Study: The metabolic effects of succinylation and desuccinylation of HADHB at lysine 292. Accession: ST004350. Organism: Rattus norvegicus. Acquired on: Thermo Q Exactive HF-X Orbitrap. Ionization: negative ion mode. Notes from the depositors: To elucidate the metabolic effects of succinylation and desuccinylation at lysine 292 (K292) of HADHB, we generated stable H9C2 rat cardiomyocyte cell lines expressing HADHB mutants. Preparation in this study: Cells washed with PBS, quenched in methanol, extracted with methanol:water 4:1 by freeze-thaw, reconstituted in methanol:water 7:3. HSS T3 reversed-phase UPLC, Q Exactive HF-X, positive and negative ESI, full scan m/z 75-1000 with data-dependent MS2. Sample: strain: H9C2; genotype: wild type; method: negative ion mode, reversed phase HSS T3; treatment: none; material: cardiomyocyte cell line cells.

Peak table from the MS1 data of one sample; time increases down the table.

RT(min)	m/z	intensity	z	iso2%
8.25	421.368	9.5e5	1	-
8.26	776.553	1.9e6	-	-
8.26	790.537	1.1e6	-	-
8.26	701.530	8.5e5	-	-
8.26	344.241	6.9e5	1	-
8.26	363.185	6.3e5	-	-
8.26	792.557	5.7e5	-	-
8.27	351.288	6.0e6	1	-
8.27	307.300	3.1e6	1	-
8.27	339.289	2.7e6	1	-
8.27	627.559	2.4e6	-	-
8.27	724.519	1.9e6	1	-
8.27	639.557	1.8e6	1	-
8.27	768.554	6.3e5	-	-
8.27	727.543	5.0e5	-	-
8.29	325.274	1.2e6	1	-
8.29	372.276	1.0e6	1	-
8.33	341.307	2.0e6	1	-
8.33	600.515	1.9e6	1	36
8.33	382.333	7.0e5	-	-
8.34	296.258	3.6e6	1	-
8.34	353.305	2.9e6	1	-
8.34	703.217	2.7e6	-	-
8.34	427.298	2.1e6	1	-
8.34	705.222	1.3e6	1	-
8.34	509.457	1.2e6	1	-
8.34	727.269	1.2e6	1	-
8.35	148.951	1.3e6	-	-
8.36	425.201	2.8e6	1	18
8.36	338.251	2.4e6	1	-
8.36	147.084	1.8e6	-	-
8.36	91.021	7.1e5	-	-
8.38	307.265	1.2e6	1	-
8.38	465.302	5.7e5	-	-
8.38	597.089	4.5e5	-	-
8.39	84.008	1.8e6	-	-
8.40	679.509	6.3e5	1	-
8.40	430.332	5.2e5	-	-
8.42	490.280	1.6e6	-	-
8.42	570.468	9.0e5	-	-
8.42	703.548	6.0e5	1	-
8.43	133.051	2.3e6	-	-
8.43	172.062	1.8e6	-	-
8.43	186.077	1.5e6	-	-
8.43	147.067	1.4e6	-	-
8.43	365.304	7.8e5	1	-
8.43	104.025	7.3e5	-	-
8.43	106.048	6.2e5	-	-
8.43	353.343	5.2e5	-	-
8.43	148.051	4.9e5	-	-
8.43	106.047	4.6e5	-	-
8.45	145.051	6.5e6	-	-
8.45	91.021	6.2e6	-	-
8.45	131.035	4.8e6	-	-
8.45	130.040	3.1e6	-	-
8.45	157.051	2.3e6	-	-
8.45	118.040	1.8e6	-	-
8.45	132.055	1.6e6	-	-
8.45	90.009	1.6e6	-	-
8.45	120.056	1.6e6	-	-
8.45	171.066	1.4e6	-	-
8.45	109.040	1.2e6	-	-
8.45	135.030	1.1e6	-	-
8.45	159.067	9.9e5	-	-
8.45	122.035	8.5e5	-	-
8.45	93.008	8.3e5	-	-
8.45	112.051	8.1e5	-	-
8.45	171.101	8.0e5	-	-
8.45	105.045	6.2e5	-	-
8.45	114.055	5.0e5	-	-
8.45	157.086	5.0e5	-	-
8.45	179.056	4.8e5	-	-
8.45	120.019	4.7e5	-	-
8.47	119.034	5.5e6	-	-
8.47	89.023	5.2e6	-	-
8.47	84.008	4.0e6	-	-
8.47	92.010	2.3e6	-	-
8.47	92.024	1.9e6	-	-
8.47	167.037	1.6e6	-	-
8.47	134.035	1.4e6	-	-
8.47	396.313	1.3e6	-	-
8.47	94.980	1.1e6	-	-
8.47	107.024	9.6e5	-	-
8.47	108.019	8.6e5	-	-
8.47	790.542	6.6e5	-	-
8.47	96.008	6.2e5	-	-
8.47	92.021	6.0e5	-	-
8.47	111.019	5.7e5	-	-
8.47	99.008	5.4e5	-	-
8.47	229.214	4.5e5	-	-
8.48	297.047	6.2e6	1	16
8.48	315.074	5.3e6	1	-
8.48	489.277	5.3e6	-	-
8.48	149.009	4.4e6	-	-
8.48	93.000	3.6e6	-	-
8.48	645.132	3.3e6	-	-
8.48	350.305	2.1e6	1	-
8.48	647.125	2.0e6	1	32
8.48	166.039	1.8e6	1	-
8.48	646.127	1.5e6	-	-
